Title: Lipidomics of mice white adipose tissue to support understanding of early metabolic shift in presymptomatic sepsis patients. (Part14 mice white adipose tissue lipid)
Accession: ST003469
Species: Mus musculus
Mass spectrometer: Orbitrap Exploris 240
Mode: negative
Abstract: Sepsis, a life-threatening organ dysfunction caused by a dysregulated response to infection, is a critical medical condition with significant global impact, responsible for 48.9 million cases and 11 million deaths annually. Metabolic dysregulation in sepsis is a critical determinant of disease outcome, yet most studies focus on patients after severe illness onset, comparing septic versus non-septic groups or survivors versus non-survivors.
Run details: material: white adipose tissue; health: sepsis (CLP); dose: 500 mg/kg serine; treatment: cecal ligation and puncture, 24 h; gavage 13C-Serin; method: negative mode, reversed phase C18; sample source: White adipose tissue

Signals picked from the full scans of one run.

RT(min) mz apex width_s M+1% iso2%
14.35 1307.275 1.5e5 4 114 105
14.35 818.432 1.4e5 4 62 69
14.35 217.866 1.4e5 12 - -
14.36 219.845 3.1e5 13 - -
14.36 808.403 2.6e5 4 49 91
14.38 263.889 1.9e5 12 - -
14.38 221.889 1.2e5 7 - -
14.38 209.834 1.1e5 7 - -
14.40 207.837 3.0e5 7 - -
14.40 261.892 2.8e5 12 - -
14.41 771.479 4.9e5 4 48 62
14.41 781.507 4.1e5 4 54 45
14.41 205.840 3.0e5 8 - -
14.41 705.598 2.3e5 4 56 -
14.41 791.536 2.1e5 4 63 -
14.41 229.921 1.8e5 12 - -
14.41 502.138 1.7e5 14 - -
14.41 231.918 1.4e5 13 - -
14.41 806.596 1.2e5 3 75 -
14.41 219.892 1.1e5 7 - -
14.41 299.866 1.0e5 9 - -
14.42 215.868 2.1e5 13 - -
14.42 303.939 1.3e5 6 - -
14.42 492.109 1.3e5 7 27 85
14.42 504.135 1.2e5 12 28 -
14.43 856.688 4.2e5 4 58 18
14.43 656.575 4.2e5 4 43 32
14.43 734.591 2.1e5 3 43 -
14.43 1421.173 1.3e5 8 108 -
14.43 745.463 1.1e5 3 - -
14.43 834.419 9.9e4 3 - -
14.44 861.705 2.1e5 6 77 23
14.44 676.625 1.5e5 4 68 -
14.44 846.658 1.1e5 3 72 -
14.45 1187.252 1.5e5 4 106 102
14.45 650.609 1.5e5 4 37 -
14.46 1098.202 1.7e5 4 100 66
14.46 203.074 1.0e5 4 - -
14.47 202.079 7.6e5 5 - -
14.47 1463.333 6.6e5 4 140 -
